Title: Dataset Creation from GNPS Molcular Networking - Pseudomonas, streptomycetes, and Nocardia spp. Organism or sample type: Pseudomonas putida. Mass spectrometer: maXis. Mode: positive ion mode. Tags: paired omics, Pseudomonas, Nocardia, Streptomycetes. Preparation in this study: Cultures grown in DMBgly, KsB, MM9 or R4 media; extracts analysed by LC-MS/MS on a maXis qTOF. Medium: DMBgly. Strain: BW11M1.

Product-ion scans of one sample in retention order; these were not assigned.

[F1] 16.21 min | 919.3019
| m/z | rel. int. |
|---|---|
| 211.1198 | 93 |
| 212.1231 | 10 |
| 245.1088 | 12 |
| 434.1457 | 12 |
| 516.1207 | 16 |
| 643.1949 | 100 |
| 644.1982 | 45 |
| 645.2003 | 9 |
| 669.1728 | 10 |
| 675.2200 | 33 |
| 676.2252 | 16 |
| 701.2011 | 92 |
| 702.2044 | 39 |
| 703.2059 | 11 |

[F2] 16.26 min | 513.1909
| m/z | rel. int. |
|---|---|
| 211.1197 | 9 |
| 312.1144 | 3 |
| 326.1299 | 63 |
| 327.1121 | 3 |
| 327.1328 | 15 |
| 340.1449 | 17 |
| 384.1350 | 100 |
| 385.1388 | 24 |
| 455.1875 | 5 |
| 511.1736 | 9 |
| 513.1931 | 24 |

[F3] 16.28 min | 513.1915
| m/z | rel. int. |
|---|---|
| 211.1197 | 5 |
| 326.1296 | 67 |
| 327.1324 | 15 |
| 340.1453 | 16 |
| 341.1473 | 4 |
| 384.1351 | 100 |
| 385.1384 | 28 |
| 386.1423 | 4 |
| 455.1875 | 4 |
| 511.1761 | 5 |
| 513.1929 | 24 |

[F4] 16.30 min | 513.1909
| m/z | rel. int. |
|---|---|
| 211.1191 | 4 |
| 312.1140 | 4 |
| 326.1295 | 64 |
| 327.1328 | 14 |
| 340.1456 | 14 |
| 341.1489 | 3 |
| 384.1350 | 100 |
| 385.1383 | 24 |
| 455.1877 | 5 |
| 511.1758 | 3 |
| 513.1927 | 27 |

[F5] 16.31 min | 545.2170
| m/z | rel. int. |
|---|---|
| 160.0764 | 6 |
| 188.0702 | 4 |
| 202.0866 | 19 |
| 203.0900 | 4 |
| 211.1192 | 7 |
| 245.1076 | 7 |
| 273.1010 | 4 |
| 312.1139 | 64 |
| 313.1170 | 12 |
| 326.1297 | 100 |
| 327.1103 | 4 |
| 327.1333 | 23 |
| 328.1373 | 3 |
| 344.1397 | 12 |

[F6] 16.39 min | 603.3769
| m/z | rel. int. |
|---|---|
| 98.9754 | 7 |
| 185.0858 | 4 |
| 209.0858 | 20 |
| 227.0962 | 27 |
| 245.1068 | 18 |
| 263.1173 | 5 |
| 269.1069 | 17 |
| 287.1175 | 83 |
| 288.1209 | 12 |
| 305.1279 | 100 |
| 306.1315 | 15 |
| 313.2063 | 15 |
| 373.2274 | 10 |
| 391.2373 | 5 |

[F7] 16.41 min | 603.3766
| m/z | rel. int. |
|---|---|
| 98.9756 | 9 |
| 185.0855 | 5 |
| 209.0855 | 21 |
| 227.0962 | 27 |
| 245.1068 | 19 |
| 263.1172 | 5 |
| 269.1066 | 18 |
| 287.1174 | 85 |
| 288.1210 | 13 |
| 305.1280 | 100 |
| 306.1316 | 14 |
| 313.2059 | 16 |
| 373.2270 | 10 |
| 391.2376 | 5 |

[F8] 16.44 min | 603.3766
| m/z | rel. int. |
|---|---|
| 98.9755 | 10 |
| 209.0855 | 21 |
| 227.0962 | 29 |
| 245.1066 | 19 |
| 263.1174 | 5 |
| 269.1068 | 17 |
| 287.1174 | 86 |
| 288.1208 | 11 |
| 305.1279 | 100 |
| 306.1313 | 15 |
| 313.2055 | 16 |
| 331.2163 | 4 |
| 373.2266 | 10 |
| 391.2380 | 5 |

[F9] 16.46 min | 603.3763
| m/z | rel. int. |
|---|---|
| 98.9755 | 10 |
| 185.0858 | 4 |
| 209.0856 | 19 |
| 227.0962 | 27 |
| 245.1067 | 18 |
| 263.1171 | 6 |
| 269.1068 | 17 |
| 287.1174 | 78 |
| 288.1206 | 11 |
| 305.1280 | 100 |
| 306.1312 | 15 |
| 313.2059 | 15 |
| 373.2270 | 11 |
| 391.2378 | 5 |

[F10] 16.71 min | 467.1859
| m/z | rel. int. |
|---|---|
| 130.0655 | 3 |
| 309.1272 | 1 |
| 310.1348 | 12 |
| 311.1378 | 3 |
| 322.1345 | 1 |
| 324.1501 | 1 |
| 350.1296 | 1 |
| 467.1878 | 100 |

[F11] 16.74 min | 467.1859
| m/z | rel. int. |
|---|---|
| 130.0656 | 3 |
| 309.1272 | 1 |
| 310.1347 | 13 |
| 311.1377 | 3 |
| 322.1342 | 1 |
| 324.1499 | 1 |
| 350.1295 | 1 |
| 467.1877 | 100 |

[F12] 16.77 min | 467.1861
| m/z | rel. int. |
|---|---|
| 130.0655 | 4 |
| 309.1267 | 1 |
| 310.1346 | 13 |
| 311.1381 | 3 |
| 322.1348 | 1 |
| 324.1506 | 1 |
| 350.1299 | 1 |
| 467.1876 | 100 |

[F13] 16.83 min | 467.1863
| m/z | rel. int. |
|---|---|
| 130.0655 | 3 |
| 309.1269 | 1 |
| 310.1346 | 13 |
| 311.1380 | 3 |
| 322.1337 | 1 |
| 323.1402 | 1 |
| 324.1504 | 2 |
| 350.1289 | 1 |
| 467.1878 | 100 |

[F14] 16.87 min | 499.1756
| m/z | rel. int. |
|---|---|
| 296.1189 | 6 |
| 467.1512 | 100 |
| 468.1542 | 36 |
| 469.1554 | 6 |
| 496.1863 | 19 |
| 497.1890 | 6 |
| 499.1775 | 92 |

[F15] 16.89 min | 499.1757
| m/z | rel. int. |
|---|---|
| 174.0918 | 3 |
| 211.1196 | 4 |
| 296.1184 | 8 |
| 467.1512 | 100 |
| 468.1544 | 33 |
| 469.1579 | 6 |
| 496.1870 | 13 |
| 497.1887 | 5 |
| 499.1775 | 88 |

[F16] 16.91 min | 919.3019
| m/z | rel. int. |
|---|---|
| 211.1195 | 53 |
| 271.1234 | 8 |
| 299.1192 | 14 |
| 516.1203 | 11 |
| 643.1945 | 58 |
| 644.1991 | 28 |
| 645.2012 | 7 |
| 669.1750 | 14 |
| 670.1785 | 6 |
| 675.2223 | 21 |
| 676.2230 | 9 |
| 701.2004 | 100 |
| 702.2039 | 39 |
| 703.2048 | 11 |

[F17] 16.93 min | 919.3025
| m/z | rel. int. |
|---|---|
| 211.1191 | 58 |
| 212.1225 | 9 |
| 271.1235 | 18 |
| 299.1191 | 24 |
| 516.1212 | 12 |
| 643.1943 | 69 |
| 644.2004 | 23 |
| 669.1728 | 11 |
| 670.1760 | 6 |
| 675.2197 | 26 |
| 676.2263 | 12 |
| 701.2003 | 100 |
| 702.2025 | 51 |
| 703.2036 | 10 |

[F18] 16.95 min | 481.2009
| m/z | rel. int. |
|---|---|
| 130.0649 | 2 |
| 183.0679 | 1 |
| 211.1188 | 3 |
| 269.1070 | 1 |
| 271.1230 | 3 |
| 287.1180 | 1 |
| 297.1025 | 1 |
| 299.1201 | 1 |
| 310.1344 | 12 |
| 311.1366 | 2 |
| 315.1139 | 1 |
| 324.1502 | 10 |
| 325.1538 | 2 |
| 481.2033 | 100 |

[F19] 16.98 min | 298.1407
| m/z | rel. int. |
|---|---|
| 130.0655 | 100 |
| 131.0691 | 7 |
| 144.0448 | 15 |
| 154.0656 | 35 |
| 155.0688 | 3 |
| 182.0605 | 15 |
| 244.1123 | 7 |
| 254.0964 | 10 |
| 255.1031 | 3 |
| 256.1003 | 11 |
| 269.1076 | 7 |
| 270.1143 | 6 |
| 271.1233 | 60 |
| 272.1270 | 11 |

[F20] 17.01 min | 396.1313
| m/z | rel. int. |
|---|---|
| 130.0651 | 32 |
| 144.0452 | 75 |
| 144.0821 | 26 |
| 185.0732 | 24 |
| 188.0705 | 27 |
| 211.1180 | 48 |
| 249.0878 | 25 |
| 271.1241 | 47 |
| 285.1030 | 24 |
| 313.2068 | 23 |
| 338.1273 | 56 |
| 354.9018 | 22 |
| 394.1169 | 49 |
| 396.1309 | 100 |

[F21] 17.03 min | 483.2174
| m/z | rel. int. |
|---|---|
| 130.0655 | 3 |
| 174.0917 | 26 |
| 211.1200 | 4 |
| 287.1178 | 6 |
| 310.1345 | 100 |
| 311.1379 | 25 |
| 481.2032 | 18 |

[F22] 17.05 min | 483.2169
| m/z | rel. int. |
|---|---|
| 174.0918 | 30 |
| 175.0957 | 5 |
| 287.1177 | 3 |
| 310.1343 | 100 |
| 311.1375 | 25 |
| 481.2026 | 5 |

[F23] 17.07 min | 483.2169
| m/z | rel. int. |
|---|---|
| 174.0916 | 36 |
| 175.0950 | 5 |
| 310.1343 | 100 |
| 311.1377 | 26 |

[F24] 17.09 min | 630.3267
| m/z | rel. int. |
|---|---|
| 127.1116 | 11 |
| 128.0826 | 4 |
| 211.1199 | 35 |
| 212.1227 | 4 |
| 259.1242 | 3 |
| 271.1230 | 4 |
| 284.2009 | 4 |
| 347.1358 | 100 |
| 348.1388 | 21 |
| 411.2747 | 4 |
| 459.1819 | 4 |
| 494.3136 | 38 |
| 495.3165 | 15 |
| 630.3293 | 39 |

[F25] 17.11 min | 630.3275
| m/z | rel. int. |
|---|---|
| 127.1119 | 12 |
| 128.0824 | 4 |
| 211.1196 | 34 |
| 284.2018 | 5 |
| 347.1359 | 100 |
| 348.1387 | 19 |
| 349.1408 | 3 |
| 411.2763 | 6 |
| 494.3136 | 46 |
| 495.3163 | 15 |
| 630.3300 | 46 |

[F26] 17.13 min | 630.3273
| m/z | rel. int. |
|---|---|
| 127.1120 | 15 |
| 128.0822 | 5 |
| 211.1194 | 29 |
| 284.2008 | 7 |
| 347.1355 | 100 |
| 348.1392 | 20 |
| 411.2766 | 5 |
| 494.3132 | 50 |
| 495.3165 | 17 |
| 630.3297 | 48 |

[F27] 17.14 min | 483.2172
| m/z | rel. int. |
|---|---|
| 174.0917 | 36 |
| 175.0947 | 5 |
| 310.1346 | 100 |
| 311.1376 | 26 |

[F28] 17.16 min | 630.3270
| m/z | rel. int. |
|---|---|
| 127.1121 | 13 |
| 128.0823 | 5 |
| 211.1195 | 37 |
| 212.1218 | 4 |
| 284.2016 | 6 |
| 347.1357 | 100 |
| 348.1390 | 19 |
| 411.2768 | 6 |
| 494.3137 | 51 |
| 495.3161 | 16 |
| 496.3201 | 3 |
| 630.3290 | 48 |

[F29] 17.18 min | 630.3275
| m/z | rel. int. |
|---|---|
| 127.1124 | 14 |
| 128.0821 | 4 |
| 211.1195 | 33 |
| 212.1226 | 3 |
| 284.2014 | 6 |
| 347.1360 | 100 |
| 348.1388 | 20 |
| 349.1428 | 3 |
| 411.2767 | 5 |
| 494.3144 | 46 |
| 495.3177 | 15 |
| 630.3303 | 45 |

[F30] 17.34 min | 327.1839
| m/z | rel. int. |
|---|---|
| 97.9696 | 9 |
| 141.9586 | 8 |
| 144.0450 | 7 |
| 183.0700 | 77 |
| 184.0736 | 9 |
| 190.0328 | 10 |
| 198.0340 | 7 |
| 201.0800 | 53 |
| 219.0912 | 100 |
| 220.0953 | 8 |
| 237.1015 | 65 |
| 258.0793 | 9 |
| 260.1167 | 10 |
| 278.1288 | 6 |

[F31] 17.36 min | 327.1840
| m/z | rel. int. |
|---|---|
| 141.9589 | 4 |
| 183.0698 | 84 |
| 184.0732 | 9 |
| 190.0326 | 4 |
| 198.0343 | 5 |
| 201.0806 | 56 |
| 202.0841 | 4 |
| 216.0447 | 4 |
| 219.0913 | 100 |
| 220.0945 | 9 |
| 237.1016 | 61 |
| 238.1045 | 8 |
| 258.0784 | 4 |
| 260.1178 | 9 |

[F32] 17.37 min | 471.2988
| m/z | rel. int. |
|---|---|
| 144.0449 | 6 |
| 183.0696 | 97 |
| 184.0729 | 9 |
| 201.0802 | 58 |
| 202.0835 | 6 |
| 219.0912 | 100 |
| 220.0941 | 9 |
| 237.1014 | 65 |
| 238.1052 | 7 |
| 269.1072 | 4 |
| 327.1843 | 6 |
| 345.1949 | 15 |
| 363.2060 | 36 |
| 364.2097 | 6 |

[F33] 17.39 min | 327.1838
| m/z | rel. int. |
|---|---|
| 141.9590 | 4 |
| 144.0449 | 5 |
| 159.9693 | 5 |
| 183.0697 | 75 |
| 184.0735 | 8 |
| 190.0324 | 4 |
| 201.0804 | 54 |
| 202.0841 | 6 |
| 219.0911 | 100 |
| 220.0942 | 12 |
| 237.1018 | 70 |
| 238.1055 | 6 |
| 242.1070 | 4 |
| 260.1175 | 9 |

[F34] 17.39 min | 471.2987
| m/z | rel. int. |
|---|---|
| 144.0445 | 5 |
| 183.0697 | 73 |
| 184.0743 | 7 |
| 201.0804 | 55 |
| 202.0841 | 5 |
| 219.0910 | 100 |
| 220.0945 | 7 |
| 237.1013 | 69 |
| 238.1053 | 8 |
| 324.1136 | 4 |
| 327.1847 | 5 |
| 345.1959 | 11 |
| 363.2065 | 30 |
| 364.2088 | 4 |

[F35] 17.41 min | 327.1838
| m/z | rel. int. |
|---|---|
| 141.9592 | 4 |
| 183.0696 | 100 |
| 184.0738 | 6 |
| 198.0338 | 5 |
| 201.0804 | 58 |
| 202.0847 | 5 |
| 219.0910 | 100 |
| 220.0943 | 18 |
| 237.1015 | 84 |
| 238.1055 | 9 |
| 242.1078 | 6 |
| 258.0784 | 4 |
| 260.1180 | 8 |
| 271.0872 | 5 |

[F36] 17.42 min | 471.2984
| m/z | rel. int. |
|---|---|
| 183.0699 | 91 |
| 184.0729 | 8 |
| 197.0715 | 6 |
| 201.0807 | 49 |
| 202.0848 | 6 |
| 215.0825 | 7 |
| 219.0911 | 100 |
| 220.0945 | 7 |
| 237.1017 | 63 |
| 324.1133 | 8 |
| 327.1870 | 7 |
| 345.1962 | 13 |
| 363.2064 | 28 |
| 364.2088 | 7 |

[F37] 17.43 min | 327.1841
| m/z | rel. int. |
|---|---|
| 141.9597 | 5 |
| 144.0454 | 5 |
| 183.0697 | 69 |
| 184.0727 | 8 |
| 190.0332 | 5 |
| 198.0350 | 6 |
| 201.0800 | 45 |
| 219.0910 | 100 |
| 220.0939 | 7 |
| 237.1015 | 65 |
| 238.1054 | 5 |
| 260.1174 | 9 |
| 271.0873 | 6 |
| 303.1139 | 5 |

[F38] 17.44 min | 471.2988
| m/z | rel. int. |
|---|---|
| 130.0657 | 15 |
| 183.0698 | 94 |
| 184.0747 | 10 |
| 188.0716 | 10 |
| 201.0799 | 54 |
| 211.1184 | 9 |
| 215.0822 | 42 |
| 219.0911 | 100 |
| 220.0945 | 12 |
| 237.1020 | 68 |
| 324.1141 | 15 |
| 327.1847 | 9 |
| 345.1965 | 11 |
| 363.2064 | 33 |

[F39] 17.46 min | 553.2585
| m/z | rel. int. |
|---|---|
| 188.0706 | 11 |
| 363.2066 | 7 |
| 366.1972 | 100 |
| 367.2005 | 28 |
| 368.2035 | 3 |
| 418.1555 | 6 |
| 553.2606 | 11 |

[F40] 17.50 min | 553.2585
| m/z | rel. int. |
|---|---|
| 188.0711 | 10 |
| 366.1973 | 100 |
| 367.2012 | 29 |
| 368.2053 | 4 |
| 418.1566 | 4 |
| 424.2031 | 4 |
| 553.2617 | 13 |

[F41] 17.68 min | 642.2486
| m/z | rel. int. |
|---|---|
| 188.0709 | 29 |
| 271.1236 | 34 |
| 273.1028 | 67 |
| 311.1188 | 61 |
| 321.1025 | 28 |
| 332.1403 | 61 |
| 354.1235 | 30 |
| 426.1605 | 42 |
| 438.1608 | 90 |
| 453.1728 | 72 |
| 454.1785 | 100 |
| 455.1853 | 53 |
| 513.1926 | 53 |
| 642.2516 | 28 |

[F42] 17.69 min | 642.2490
| m/z | rel. int. |
|---|---|
| 188.0713 | 26 |
| 271.1228 | 24 |
| 273.1030 | 52 |
| 311.1181 | 47 |
| 321.1026 | 22 |
| 332.1404 | 53 |
| 426.1614 | 45 |
| 438.1607 | 72 |
| 439.1656 | 24 |
| 453.1719 | 53 |
| 454.1794 | 100 |
| 455.1852 | 56 |
| 513.1935 | 32 |
| 642.2512 | 22 |

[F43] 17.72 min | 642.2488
| m/z | rel. int. |
|---|---|
| 271.1231 | 24 |
| 273.1033 | 55 |
| 306.1159 | 31 |
| 311.1190 | 49 |
| 321.1031 | 24 |
| 332.1400 | 76 |
| 338.1304 | 20 |
| 426.1608 | 36 |
| 438.1617 | 77 |
| 439.1633 | 27 |
| 453.1714 | 41 |
| 454.1800 | 100 |
| 455.1845 | 59 |
| 513.1936 | 36 |

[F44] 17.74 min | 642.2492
| m/z | rel. int. |
|---|---|
| 130.0652 | 30 |
| 271.1232 | 25 |
| 273.1036 | 66 |
| 306.1165 | 23 |
| 311.1185 | 48 |
| 321.1015 | 27 |
| 332.1406 | 60 |
| 426.1613 | 41 |
| 438.1609 | 84 |
| 439.1643 | 26 |
| 453.1708 | 37 |
| 454.1796 | 100 |
| 455.1850 | 52 |
| 513.1945 | 37 |

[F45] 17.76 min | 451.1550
| m/z | rel. int. |
|---|---|
| 130.0642 | 3 |
| 144.0456 | 2 |
| 185.0716 | 2 |
| 271.0873 | 1 |
| 285.1038 | 1 |
| 312.1130 | 5 |
| 313.0975 | 4 |
| 314.1006 | 1 |
| 338.0933 | 4 |
| 423.1615 | 41 |
| 424.1654 | 12 |
| 425.1703 | 2 |
| 449.1762 | 6 |
| 451.1565 | 100 |

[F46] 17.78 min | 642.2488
| m/z | rel. int. |
|---|---|
| 130.0665 | 32 |
| 188.0717 | 41 |
| 271.1242 | 33 |
| 273.1019 | 60 |
| 306.1156 | 32 |
| 311.1183 | 43 |
| 312.1205 | 33 |
| 321.1034 | 31 |
| 332.1400 | 67 |
| 438.1605 | 78 |
| 453.1723 | 38 |
| 454.1798 | 100 |
| 455.1863 | 65 |
| 513.1912 | 43 |

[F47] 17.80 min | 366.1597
| m/z | rel. int. |
|---|---|
| 206.0848 | 9 |
| 221.1081 | 100 |
| 222.1112 | 17 |
| 239.1187 | 24 |
| 240.1212 | 4 |
| 267.1129 | 6 |

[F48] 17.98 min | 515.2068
| m/z | rel. int. |
|---|---|
| 257.1086 | 3 |
| 285.1024 | 3 |
| 297.1255 | 3 |
| 298.1341 | 3 |
| 312.1138 | 3 |
| 313.0982 | 5 |
| 326.1296 | 64 |
| 327.1327 | 16 |
| 340.1447 | 9 |
| 441.1716 | 9 |
| 442.1758 | 3 |
| 483.1827 | 11 |
| 484.1858 | 4 |
| 515.2085 | 100 |

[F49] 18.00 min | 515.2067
| m/z | rel. int. |
|---|---|
| 257.1076 | 3 |
| 297.1264 | 3 |
| 312.1132 | 2 |
| 313.0981 | 3 |
| 326.1292 | 62 |
| 327.1328 | 13 |
| 340.1449 | 10 |
| 341.1480 | 2 |
| 423.1616 | 2 |
| 441.1710 | 10 |
| 442.1752 | 4 |
| 483.1819 | 11 |
| 484.1859 | 3 |
| 515.2086 | 100 |

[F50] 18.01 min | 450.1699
| m/z | rel. int. |
|---|---|
| 130.0656 | 4 |
| 133.0640 | 1 |
| 144.0444 | 3 |
| 146.0609 | 1 |
| 188.0694 | 1 |
| 211.1195 | 1 |
| 257.1098 | 2 |
| 271.0871 | 1 |
| 283.1236 | 2 |
| 321.1254 | 2 |
| 322.1339 | 2 |
| 334.1346 | 3 |
| 370.8881 | 1 |
| 450.1725 | 100 |

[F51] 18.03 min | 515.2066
| m/z | rel. int. |
|---|---|
| 257.1075 | 3 |
| 297.1268 | 3 |
| 312.1141 | 3 |
| 313.0974 | 2 |
| 326.1293 | 63 |
| 327.1327 | 13 |
| 340.1447 | 10 |
| 341.1493 | 2 |
| 423.1602 | 3 |
| 441.1717 | 11 |
| 442.1750 | 3 |
| 483.1827 | 10 |
| 484.1858 | 3 |
| 515.2085 | 100 |

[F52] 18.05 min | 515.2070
| m/z | rel. int. |
|---|---|
| 211.1196 | 3 |
| 257.1084 | 5 |
| 297.1261 | 3 |
| 313.0976 | 4 |
| 326.1294 | 72 |
| 327.1329 | 17 |
| 340.1450 | 11 |
| 341.1482 | 3 |
| 423.1601 | 3 |
| 441.1720 | 11 |
| 442.1751 | 4 |
| 483.1830 | 11 |
| 484.1831 | 3 |
| 515.2092 | 100 |

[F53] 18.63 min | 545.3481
| m/z | rel. int. |
|---|---|
| 130.0659 | 6 |
| 144.0449 | 12 |
| 193.0891 | 4 |
| 211.1193 | 4 |
| 260.1765 | 23 |
| 261.1799 | 4 |
| 285.1010 | 4 |
| 313.0974 | 4 |
| 328.1088 | 7 |
| 377.2349 | 100 |
| 378.2378 | 27 |
| 379.2419 | 3 |
| 529.1884 | 6 |

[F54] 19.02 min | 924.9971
| m/z | rel. int. |
|---|---|
| 242.1474 | 28 |
| 245.1111 | 19 |
| 256.2294 | 27 |
| 258.1049 | 31 |
| 261.1031 | 27 |
| 284.2239 | 43 |
| 347.1316 | 20 |
| 382.1139 | 22 |
| 424.1632 | 19 |
| 469.1682 | 27 |
| 541.3237 | 31 |
| 640.3926 | 21 |
| 641.3989 | 20 |
| 925.0034 | 100 |

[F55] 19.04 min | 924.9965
| m/z | rel. int. |
|---|---|
| 130.0662 | 12 |
| 242.1502 | 19 |
| 256.2273 | 28 |
| 284.2225 | 34 |
| 299.1179 | 12 |
| 347.1397 | 15 |
| 382.1192 | 20 |
| 384.1253 | 11 |
| 469.1650 | 16 |
| 497.1611 | 12 |
| 498.1689 | 14 |
| 541.3221 | 16 |
| 640.3926 | 18 |
| 925.0036 | 100 |

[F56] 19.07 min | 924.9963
| m/z | rel. int. |
|---|---|
| 130.0646 | 17 |
| 144.0449 | 12 |
| 256.2283 | 16 |
| 273.1036 | 11 |
| 275.1187 | 10 |
| 284.2228 | 24 |
| 338.1273 | 20 |
| 339.2891 | 13 |
| 382.1197 | 100 |
| 383.1247 | 19 |
| 469.1675 | 12 |
| 499.1756 | 13 |
| 640.3954 | 12 |
| 925.0020 | 32 |

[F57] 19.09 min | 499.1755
| m/z | rel. int. |
|---|---|
| 221.0718 | 5 |
| 296.1191 | 4 |
| 310.1348 | 51 |
| 311.1377 | 11 |
| 312.1140 | 5 |
| 336.1142 | 12 |
| 337.1216 | 78 |
| 338.1291 | 100 |
| 339.1323 | 24 |
| 340.1360 | 3 |
| 382.1195 | 60 |
| 383.1229 | 17 |
| 425.1774 | 3 |
| 453.1715 | 4 |

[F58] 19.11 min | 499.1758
| m/z | rel. int. |
|---|---|
| 221.0714 | 5 |
| 296.1195 | 4 |
| 310.1347 | 47 |
| 311.1381 | 12 |
| 312.1139 | 4 |
| 336.1140 | 15 |
| 337.1217 | 81 |
| 338.1291 | 100 |
| 339.1326 | 23 |
| 340.1351 | 3 |
| 382.1197 | 61 |
| 383.1227 | 17 |
| 425.1764 | 3 |
| 453.1718 | 6 |

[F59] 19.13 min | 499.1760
| m/z | rel. int. |
|---|---|
| 221.0720 | 5 |
| 296.1188 | 3 |
| 310.1348 | 46 |
| 311.1381 | 10 |
| 312.1143 | 5 |
| 336.1138 | 14 |
| 337.1218 | 89 |
| 338.1289 | 100 |
| 339.1328 | 22 |
| 340.1353 | 4 |
| 382.1197 | 62 |
| 383.1226 | 17 |
| 384.1264 | 3 |
| 453.1718 | 7 |

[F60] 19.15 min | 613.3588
| m/z | rel. int. |
|---|---|
| 86.0965 | 16 |
| 211.1192 | 25 |
| 220.0632 | 4 |
| 256.2292 | 12 |
| 259.1231 | 4 |
| 347.1356 | 23 |
| 378.3127 | 4 |
| 382.1190 | 5 |
| 394.3073 | 24 |
| 395.3102 | 7 |
| 477.3454 | 100 |
| 478.3472 | 29 |
| 479.3529 | 6 |
| 613.3608 | 70 |

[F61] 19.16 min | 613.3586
| m/z | rel. int. |
|---|---|
| 86.0966 | 23 |
| 113.0958 | 4 |
| 128.0825 | 3 |
| 211.1196 | 26 |
| 256.2269 | 11 |
| 312.1144 | 5 |
| 347.1357 | 21 |
| 348.1406 | 4 |
| 394.3069 | 27 |
| 395.3116 | 5 |
| 477.3442 | 100 |
| 478.3477 | 30 |
| 479.3509 | 5 |
| 613.3605 | 65 |

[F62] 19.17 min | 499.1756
| m/z | rel. int. |
|---|---|
| 221.0712 | 5 |
| 296.1186 | 4 |
| 310.1345 | 46 |
| 311.1382 | 9 |
| 312.1139 | 6 |
| 336.1141 | 15 |
| 337.1217 | 96 |
| 338.1285 | 100 |
| 339.1325 | 22 |
| 340.1366 | 3 |
| 382.1197 | 62 |
| 383.1224 | 15 |
| 453.1710 | 6 |

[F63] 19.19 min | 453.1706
| m/z | rel. int. |
|---|---|
| 308.1190 | 51 |
| 309.1217 | 13 |
| 336.1140 | 100 |
| 337.1171 | 23 |
| 338.1221 | 4 |

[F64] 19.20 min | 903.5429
| m/z | rel. int. |
|---|---|
| 86.0964 | 23 |
| 242.1505 | 52 |
| 256.2280 | 70 |
| 258.1093 | 40 |
| 284.2229 | 100 |
| 285.2258 | 19 |
| 355.2342 | 36 |
| 373.2445 | 23 |
| 413.2654 | 46 |
| 486.3304 | 21 |
| 614.3881 | 24 |
| 640.3931 | 23 |
| 669.3862 | 19 |
| 727.4709 | 29 |

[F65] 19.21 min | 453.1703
| m/z | rel. int. |
|---|---|
| 281.1077 | 4 |
| 308.1188 | 50 |
| 309.1223 | 13 |
| 336.1139 | 100 |
| 337.1173 | 27 |

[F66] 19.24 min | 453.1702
| m/z | rel. int. |
|---|---|
| 281.1079 | 4 |
| 308.1187 | 49 |
| 309.1220 | 12 |
| 336.1138 | 100 |
| 337.1171 | 25 |
| 338.1203 | 3 |

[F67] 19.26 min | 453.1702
| m/z | rel. int. |
|---|---|
| 281.1081 | 3 |
| 308.1189 | 49 |
| 309.1222 | 11 |
| 336.1139 | 100 |
| 337.1172 | 26 |

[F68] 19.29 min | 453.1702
| m/z | rel. int. |
|---|---|
| 281.1081 | 3 |
| 308.1188 | 49 |
| 309.1223 | 12 |
| 336.1138 | 100 |
| 337.1171 | 25 |
| 338.1204 | 3 |

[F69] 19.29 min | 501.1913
| m/z | rel. int. |
|---|---|
| 197.0709 | 18 |
| 221.0715 | 23 |
| 222.0792 | 43 |
| 223.0857 | 11 |
| 245.1074 | 13 |
| 267.0770 | 100 |
| 268.0796 | 18 |
| 269.1076 | 12 |
| 271.1233 | 9 |
| 297.1029 | 21 |
| 310.1342 | 18 |
| 312.1140 | 9 |
| 338.1290 | 37 |
| 339.1321 | 13 |

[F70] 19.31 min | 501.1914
| m/z | rel. int. |
|---|---|
| 197.0712 | 19 |
| 221.0708 | 26 |
| 222.0792 | 48 |
| 223.0851 | 15 |
| 245.1078 | 15 |
| 267.0769 | 100 |
| 268.0795 | 15 |
| 269.1085 | 14 |
| 271.1232 | 10 |
| 297.1028 | 26 |
| 310.1347 | 18 |
| 312.1162 | 8 |
| 338.1296 | 42 |
| 339.1327 | 11 |

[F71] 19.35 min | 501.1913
| m/z | rel. int. |
|---|---|
| 197.0719 | 15 |
| 221.0718 | 21 |
| 222.0789 | 56 |
| 223.0850 | 17 |
| 245.1083 | 15 |
| 267.0768 | 100 |
| 268.0800 | 17 |
| 269.1082 | 17 |
| 271.1234 | 9 |
| 297.1027 | 27 |
| 310.1345 | 15 |
| 312.1142 | 11 |
| 338.1287 | 45 |
| 339.1316 | 10 |

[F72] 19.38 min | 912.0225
| m/z | rel. int. |
|---|---|
| 86.0966 | 18 |
| 242.1502 | 19 |
| 256.2286 | 15 |
| 258.1109 | 18 |
| 282.2435 | 41 |
| 284.2209 | 16 |
| 310.2379 | 100 |
| 355.2349 | 22 |
| 359.2325 | 14 |
| 439.2805 | 22 |
| 567.3397 | 13 |
| 600.3713 | 23 |
| 666.4051 | 31 |
| 713.4604 | 19 |

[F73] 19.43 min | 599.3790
| m/z | rel. int. |
|---|---|
| 86.0964 | 7 |
| 130.0662 | 5 |
| 144.0439 | 9 |
| 208.1117 | 6 |
| 211.1199 | 17 |
| 312.1153 | 7 |
| 347.1350 | 7 |
| 347.3055 | 8 |
| 380.3282 | 15 |
| 381.3289 | 6 |
| 463.3654 | 100 |
| 464.3686 | 27 |
| 465.3689 | 5 |
| 599.3811 | 70 |

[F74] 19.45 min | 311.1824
| m/z | rel. int. |
|---|---|
| 130.0658 | 35 |
| 141.0525 | 20 |
| 144.0435 | 18 |
| 195.1015 | 17 |
| 197.0733 | 25 |
| 198.0561 | 16 |
| 223.1339 | 83 |
| 224.1379 | 30 |
| 269.1093 | 15 |
| 271.1230 | 24 |
| 293.2119 | 70 |
| 294.2163 | 16 |
| 296.2948 | 32 |
| 311.1842 | 100 |

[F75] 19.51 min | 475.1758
| m/z | rel. int. |
|---|---|
| 130.0651 | 21 |
| 144.0448 | 100 |
| 145.0480 | 8 |
| 182.0606 | 8 |
| 245.1075 | 7 |
| 257.1067 | 8 |
| 261.1028 | 7 |
| 271.1233 | 9 |
| 285.1017 | 9 |
| 299.1078 | 14 |
| 300.1145 | 8 |
| 312.1166 | 10 |
| 314.1287 | 25 |
| 326.0908 | 7 |

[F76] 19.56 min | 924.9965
| m/z | rel. int. |
|---|---|
| 198.0561 | 18 |
| 258.1085 | 10 |
| 261.1014 | 8 |
| 270.1122 | 9 |
| 284.2227 | 10 |
| 287.1207 | 16 |
| 297.1057 | 9 |
| 312.1171 | 10 |
| 313.1015 | 8 |
| 315.1140 | 100 |
| 316.1175 | 27 |
| 339.2906 | 11 |
| 497.1649 | 14 |
| 924.9885 | 11 |

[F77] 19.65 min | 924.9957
| m/z | rel. int. |
|---|---|
| 198.0557 | 15 |
| 256.2277 | 15 |
| 258.1097 | 9 |
| 271.1234 | 11 |
| 284.2225 | 14 |
| 285.2285 | 10 |
| 297.1026 | 12 |
| 299.1197 | 20 |
| 315.1129 | 100 |
| 316.1187 | 25 |
| 337.0968 | 18 |
| 640.3898 | 9 |
| 892.9965 | 8 |
| 925.0031 | 36 |

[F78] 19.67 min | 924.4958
| m/z | rel. int. |
|---|---|
| 198.0549 | 27 |
| 256.2312 | 13 |
| 269.1098 | 13 |
| 284.2225 | 19 |
| 287.1150 | 18 |
| 299.1164 | 28 |
| 312.1144 | 11 |
| 315.1144 | 100 |
| 316.1149 | 25 |
| 347.1350 | 13 |
| 541.3334 | 10 |
| 610.2659 | 10 |
| 612.2340 | 11 |
| 924.4916 | 35 |

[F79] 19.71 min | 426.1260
| m/z | rel. int. |
|---|---|
| 130.0656 | 14 |
| 198.0556 | 8 |
| 270.1129 | 7 |
| 271.1255 | 8 |
| 281.0745 | 100 |
| 282.0798 | 22 |
| 309.1023 | 7 |
| 312.1141 | 34 |
| 313.1173 | 13 |
| 352.1450 | 16 |
| 423.1613 | 14 |
| 424.1469 | 15 |
| 424.1629 | 17 |
| 426.1292 | 30 |

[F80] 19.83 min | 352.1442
| m/z | rel. int. |
|---|---|
| 84.9606 | 4 |
| 130.0648 | 8 |
| 192.0676 | 4 |
| 207.0923 | 100 |
| 208.0955 | 21 |
| 225.1031 | 23 |
| 245.1068 | 4 |
| 249.1156 | 4 |
| 253.0975 | 16 |
| 261.1055 | 5 |
| 267.1284 | 3 |
| 303.1141 | 3 |

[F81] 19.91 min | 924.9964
| m/z | rel. int. |
|---|---|
| 258.1072 | 17 |
| 273.1051 | 12 |
| 299.1211 | 12 |
| 318.1745 | 17 |
| 439.2824 | 14 |
| 447.2178 | 15 |
| 643.1960 | 26 |
| 644.2007 | 23 |
| 715.3020 | 28 |
| 716.3051 | 15 |
| 795.3171 | 21 |
| 798.3311 | 15 |
| 892.5002 | 13 |
| 925.0007 | 100 |

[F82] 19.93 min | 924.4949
| m/z | rel. int. |
|---|---|
| 310.2398 | 4 |
| 318.1741 | 8 |
| 439.2823 | 5 |
| 643.1969 | 6 |
| 644.2006 | 5 |
| 666.4114 | 7 |
| 674.3430 | 7 |
| 715.3044 | 7 |
| 892.5019 | 16 |
| 893.0032 | 15 |
| 893.5022 | 7 |
| 894.0065 | 5 |
| 907.4061 | 6 |
| 924.4999 | 100 |

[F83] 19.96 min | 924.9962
| m/z | rel. int. |
|---|---|
| 282.2423 | 2 |
| 310.2386 | 2 |
| 318.1762 | 3 |
| 643.1981 | 3 |
| 666.4046 | 3 |
| 674.3472 | 5 |
| 701.3975 | 2 |
| 715.3051 | 4 |
| 892.5023 | 14 |
| 893.0042 | 10 |
| 893.4984 | 7 |
| 894.0093 | 3 |
| 917.5018 | 2 |
| 925.0013 | 100 |

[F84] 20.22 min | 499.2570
| m/z | rel. int. |
|---|---|
| 98.9755 | 100 |
| 116.9859 | 15 |
| 130.0654 | 11 |
| 158.9976 | 20 |
| 177.0069 | 13 |
| 209.0859 | 62 |
| 227.0959 | 90 |
| 228.0991 | 10 |
| 245.1067 | 54 |
| 269.1073 | 56 |
| 287.1179 | 32 |
| 305.1277 | 12 |
| 406.1187 | 12 |
| 437.1753 | 12 |

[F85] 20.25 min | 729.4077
| m/z | rel. int. |
|---|---|
| 98.9755 | 16 |
| 158.9969 | 49 |
| 177.0075 | 31 |
| 195.0182 | 10 |
| 209.0856 | 18 |
| 227.0959 | 12 |
| 269.1066 | 100 |
| 270.1103 | 14 |
| 287.1173 | 59 |
| 305.1279 | 26 |
| 329.1278 | 43 |
| 347.1384 | 84 |
| 348.1418 | 14 |
| 499.2594 | 10 |

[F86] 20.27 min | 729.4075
| m/z | rel. int. |
|---|---|
| 98.9756 | 16 |
| 158.9969 | 57 |
| 177.0077 | 32 |
| 195.0183 | 9 |
| 209.0855 | 18 |
| 227.0963 | 10 |
| 269.1067 | 100 |
| 270.1102 | 14 |
| 287.1174 | 56 |
| 305.1279 | 22 |
| 329.1279 | 45 |
| 347.1384 | 76 |
| 348.1420 | 13 |
| 499.2592 | 10 |

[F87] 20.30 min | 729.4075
| m/z | rel. int. |
|---|---|
| 98.9755 | 16 |
| 158.9971 | 57 |
| 177.0077 | 33 |
| 195.0182 | 9 |
| 209.0856 | 18 |
| 227.0961 | 10 |
| 269.1068 | 100 |
| 270.1103 | 13 |
| 287.1174 | 56 |
| 305.1280 | 23 |
| 329.1280 | 43 |
| 347.1385 | 77 |
| 348.1419 | 13 |
| 499.2595 | 11 |

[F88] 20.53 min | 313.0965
| m/z | rel. int. |
|---|---|
| 130.0646 | 8 |
| 144.0451 | 100 |
| 145.0478 | 11 |
| 185.0708 | 17 |
| 198.0555 | 22 |
| 256.1005 | 9 |
| 269.1080 | 22 |
| 270.1136 | 13 |
| 271.1231 | 20 |
| 283.1220 | 10 |
| 284.1197 | 10 |
| 285.1014 | 21 |
| 311.1294 | 78 |
| 313.0977 | 75 |

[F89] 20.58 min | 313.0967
| m/z | rel. int. |
|---|---|
| 144.0447 | 54 |
| 145.0480 | 5 |
| 185.0711 | 5 |
| 198.0557 | 8 |
| 198.0923 | 4 |
| 256.0991 | 4 |
| 257.1072 | 5 |
| 269.1081 | 7 |
| 270.1143 | 5 |
| 271.1243 | 7 |
| 284.1208 | 6 |
| 285.1025 | 13 |
| 311.1300 | 100 |
| 313.0977 | 45 |

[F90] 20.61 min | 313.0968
| m/z | rel. int. |
|---|---|
| 144.0448 | 33 |
| 145.0485 | 4 |
| 185.0715 | 3 |
| 198.0555 | 7 |
| 198.0917 | 5 |
| 256.1001 | 5 |
| 269.1082 | 5 |
| 270.1132 | 4 |
| 271.1236 | 6 |
| 284.1190 | 5 |
| 285.1024 | 7 |
| 311.1298 | 100 |
| 313.0978 | 23 |

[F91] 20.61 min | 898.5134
| m/z | rel. int. |
|---|---|
| 256.2281 | 40 |
| 258.1088 | 34 |
| 284.2225 | 68 |
| 357.1785 | 15 |
| 389.1854 | 14 |
| 413.2656 | 28 |
| 430.2914 | 13 |
| 541.3244 | 42 |
| 634.3245 | 15 |
| 640.3927 | 100 |
| 641.3958 | 37 |
| 747.4091 | 16 |
| 753.4782 | 36 |
| 754.4809 | 16 |
